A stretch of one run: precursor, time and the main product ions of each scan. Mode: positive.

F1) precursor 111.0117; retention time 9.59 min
<moz>75.9142 78.9898 87.9941 88.9915 96.9997 97.9980 101.9352 103.9341 106.0042 107.0016</moz>
<RelativeIntensity>67 143 126 164 1000 97 84 105 382 164</RelativeIntensity>

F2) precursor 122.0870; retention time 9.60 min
<moz>105.0599 122.0872</moz>
<RelativeIntensity>1000 172</RelativeIntensity>

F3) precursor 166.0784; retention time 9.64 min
<moz>107.0442 108.0437 120.0732 121.0362 121.0767 123.0707 124.0795 139.1164 149.0549</moz>
<RelativeIntensity>72 58 1000 84 55 41 255 58 41</RelativeIntensity>

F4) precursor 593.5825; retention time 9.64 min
<moz>309.3168 310.3012 311.3016 327.3271 328.3354 593.5818</moz>
<RelativeIntensity>193 1000 166 350 60 361</RelativeIntensity>

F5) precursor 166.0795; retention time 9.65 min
<moz>103.0428 120.0714 121.0768 124.0765 125.0752 154.9433 166.0772</moz>
<RelativeIntensity>57 1000 46 356 113 63 545</RelativeIntensity>

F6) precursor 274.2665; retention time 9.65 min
<moz>86.0475 88.0628 102.0818 106.0776 107.9565 133.9199 190.8992 205.0878 248.8344 256.1407 256.2540 274.2632</moz>
<RelativeIntensity>92 44 66 187 88 81 95 66 48 143 88 1000</RelativeIntensity>

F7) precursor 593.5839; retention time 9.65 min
<moz>282.2771 309.3173 310.3012 311.3040 312.3107 327.3298 328.3421 338.3301 593.5828</moz>
<RelativeIntensity>45 240 1000 278 59 228 48 52 389</RelativeIntensity>

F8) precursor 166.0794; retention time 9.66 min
<moz>83.0482 103.0402 109.0709 120.0699 121.0641 121.0825 122.0532 124.0784 125.0558 126.0673 131.0423 149.0191 166.0827</moz>
<RelativeIntensity>100 100 80 1000 77 100 57 207 80 54 126 100 747</RelativeIntensity>

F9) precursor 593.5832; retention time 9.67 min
<moz>309.3176 310.3028 311.3047 312.3019 327.3293 328.3323 593.5807</moz>
<RelativeIntensity>162 1000 265 46 131 56 251</RelativeIntensity>

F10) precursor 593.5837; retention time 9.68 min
<moz>309.3200 310.3011 311.3027 327.3290 593.5830</moz>
<RelativeIntensity>225 1000 185 197 249</RelativeIntensity>

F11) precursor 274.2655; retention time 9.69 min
<moz>100.0594 134.0865 151.9348 204.9732 229.0914 229.1453 231.1277 233.0965 251.8530 257.2638 271.8574 274.2662</moz>
<RelativeIntensity>67 96 48 48 59 48 81 62 67 45 56 1000</RelativeIntensity>

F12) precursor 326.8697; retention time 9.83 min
<moz>84.0724 90.9658 158.9575 189.0038 190.0379 192.8809 197.1196 234.8941 235.8893 243.8676 253.9008 261.9786 262.8822 264.9100 279.9001 283.2703 305.1347 310.1135 311.1169 325.3167</moz>
<RelativeIntensity>118 1000 255 105 141 132 150 114 100 86 109 82 82 105 73 77 73 146 136 236</RelativeIntensity>

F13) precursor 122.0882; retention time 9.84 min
<moz>105.0610 106.0684 122.0887</moz>
<RelativeIntensity>1000 48 271</RelativeIntensity>

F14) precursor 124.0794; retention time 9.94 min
<moz>106.0623 107.0514 121.9656 124.0789</moz>
<RelativeIntensity>14 15 13 1000</RelativeIntensity>

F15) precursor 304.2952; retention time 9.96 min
<moz>80.9376 83.0394 91.0452 138.9016 162.9880 211.1184 212.2328 257.1551 261.8959 302.2989 304.2957</moz>
<RelativeIntensity>30 53 119 41 55 71 196 32 37 297 1000</RelativeIntensity>

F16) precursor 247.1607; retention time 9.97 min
<moz>83.0596 124.0795 125.0829 148.0827 160.0932 165.1066 189.1114 191.0256 203.1345 206.1267 207.1461 247.1645</moz>
<RelativeIntensity>60 1000 73 105 78 48 73 53 43 78 73 55</RelativeIntensity>

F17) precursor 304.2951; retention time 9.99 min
<moz>91.0460 107.9574 165.0741 201.9977 212.2308 213.2258 218.9124 302.3105 304.2960</moz>
<RelativeIntensity>278 51 25 35 138 35 22 38 1000</RelativeIntensity>

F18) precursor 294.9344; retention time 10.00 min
<moz>90.9684 95.0755 117.0641 124.0797 158.9581 159.9562 164.9051 169.1749 173.0937 196.1632 204.0887 213.1090 218.1055 226.9481 228.0845 233.2044 239.1000 254.2798 255.2825 293.1686 293.3071</moz>
<RelativeIntensity>1000 46 54 76 835 41 54 65 49 76 70 116 54 114 43 81 65 92 86 46 78</RelativeIntensity>

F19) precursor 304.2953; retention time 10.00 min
<moz>88.0657 91.0464 92.0484 162.9841 176.0642 212.2311 213.2341 302.2076 302.3120 304.2950</moz>
<RelativeIntensity>28 578 41 31 40 128 39 23 70 1000</RelativeIntensity>

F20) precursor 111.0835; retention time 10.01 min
<moz>97.0027 98.9883 100.9417 106.0079 111.0858</moz>
<RelativeIntensity>213 114 133 106 1000</RelativeIntensity>

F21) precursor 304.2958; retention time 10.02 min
<moz>84.0678 91.0459 106.0776 129.0609 163.0068 166.9531 192.1641 211.9514 212.2394 213.2440 226.9608 244.1549 302.3002 304.2948</moz>
<RelativeIntensity>25 251 19 15 18 21 18 13 74 29 15 13 47 1000</RelativeIntensity>

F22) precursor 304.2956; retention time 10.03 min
<moz>80.9373 90.9683 91.0456 129.9859 212.2348 213.2380 214.9926 216.8937 218.8641 218.8837 221.8788 247.0996 274.8785 285.0465 302.3078 304.2962</moz>
<RelativeIntensity>16 67 169 11 134 33 10 15 19 25 14 18 20 12 48 1000</RelativeIntensity>

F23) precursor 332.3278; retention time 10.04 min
<moz>91.0466 149.0579 150.1159 164.8696 169.8781 181.0915 183.8625 192.8632 199.8749 200.8760 202.8684 202.8880 205.1230 205.8733 207.1217 210.8482 210.8778 218.8620 219.8659 225.9706 226.8782 227.8714 238.9488 240.2571 250.8638 258.8568 268.8690 276.8704 284.8835 286.8752 288.1838 288.8816 300.1572 308.8934 309.8999 332.3264</moz>
<RelativeIntensity>384 103 93 117 110 96 110 128 285 114 128 93 117 135 128 96 89 189 224 100 142 114 110 142 103 149 178 110 263 125 100 246 153 513 210 1000</RelativeIntensity>

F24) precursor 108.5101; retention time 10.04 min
<moz>77.9917 85.9977 86.9955 87.9949 95.0035 96.0010 97.0028 105.0067 106.0083</moz>
<RelativeIntensity>43 63 1000 86 106 789 86 89 115</RelativeIntensity>

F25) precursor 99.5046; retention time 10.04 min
<moz>78.9915 86.9954 87.9954 88.9942 96.0010 97.0013 97.9995</moz>
<RelativeIntensity>68 187 412 72 135 1000 99</RelativeIntensity>

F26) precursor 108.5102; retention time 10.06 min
<moz>77.9903 85.9980 86.9958 95.0041 96.0013 97.0022 105.0057</moz>
<RelativeIntensity>50 99 1000 75 885 72 105</RelativeIntensity>

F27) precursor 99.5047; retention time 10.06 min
<moz>78.9902 86.9957 87.9960 88.9935 90.9417 96.0011 97.0018 97.9995</moz>
<RelativeIntensity>72 633 463 125 47 477 1000 182</RelativeIntensity>

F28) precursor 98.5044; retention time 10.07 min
<moz>86.9960 87.9969 96.0013 97.0019</moz>
<RelativeIntensity>986 236 1000 483</RelativeIntensity>

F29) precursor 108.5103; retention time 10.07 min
<moz>77.9898 85.9990 86.9957 95.0039 96.0014 105.0069</moz>
<RelativeIntensity>65 72 1000 101 691 100</RelativeIntensity>

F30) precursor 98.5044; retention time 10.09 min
<moz>77.9910 85.9967 86.9959 87.9967 90.9409 95.0040 96.0017 97.0014</moz>
<RelativeIntensity>72 52 1000 77 51 49 772 181</RelativeIntensity>

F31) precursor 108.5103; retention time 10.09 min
<moz>77.9904 85.9980 86.9958 95.0044 96.0014 105.0077</moz>
<RelativeIntensity>101 92 1000 85 748 65</RelativeIntensity>

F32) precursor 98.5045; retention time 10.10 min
<moz>77.9909 85.9977 86.9958 87.9962 90.9396 96.0016 97.0015</moz>
<RelativeIntensity>45 55 1000 76 72 884 110</RelativeIntensity>

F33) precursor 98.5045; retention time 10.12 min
<moz>77.9891 86.9962 90.9408 95.0056 96.0014 97.0027</moz>
<RelativeIntensity>56 1000 50 41 995 84</RelativeIntensity>

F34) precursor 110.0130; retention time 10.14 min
<moz>77.9903 85.9983 86.9960 95.0033 96.0017 97.0025 99.0055 99.9395 105.0070</moz>
<RelativeIntensity>78 54 1000 40 815 58 59 43 84</RelativeIntensity>

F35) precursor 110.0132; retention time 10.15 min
<moz>77.9902 86.9959 96.0018 105.0070</moz>
<RelativeIntensity>89 1000 642 60</RelativeIntensity>

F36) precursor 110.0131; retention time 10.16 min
<moz>77.9897 85.9981 86.9960 96.0020 97.0018 105.0069</moz>
<RelativeIntensity>53 43 1000 655 51 59</RelativeIntensity>

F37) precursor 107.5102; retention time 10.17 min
<moz>77.9905 84.9971 85.9990 86.9962 88.9248 88.9413 90.9442 93.0129 95.0031 96.0020 97.9471 104.0097</moz>
<RelativeIntensity>71 88 788 640 130 74 94 238 1000 286 68 145</RelativeIntensity>

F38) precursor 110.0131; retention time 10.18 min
<moz>77.9910 86.9962 96.0019 97.0029 99.0048 105.0074</moz>
<RelativeIntensity>86 1000 723 41 85 77</RelativeIntensity>

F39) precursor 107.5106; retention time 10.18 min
<moz>78.9566 85.9981 86.9953 88.9266 90.9373 93.0141 95.0038 96.0023 99.0044 104.0126 105.0104</moz>
<RelativeIntensity>91 464 370 55 83 76 1000 357 73 78 109</RelativeIntensity>

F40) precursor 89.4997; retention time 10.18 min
<moz>77.9906 85.9970 86.9962</moz>
<RelativeIntensity>115 77 1000</RelativeIntensity>

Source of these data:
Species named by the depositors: Homo sapiens
Acquired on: maXis
Material: culture supernatant
Medium: tryptic soy broth
Extract: SPE, 100% methanol elution
Method: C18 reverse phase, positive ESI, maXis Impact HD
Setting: aerobic
Strain: Actinomyces gerencseriae F0344
Project: HMP cultures full set
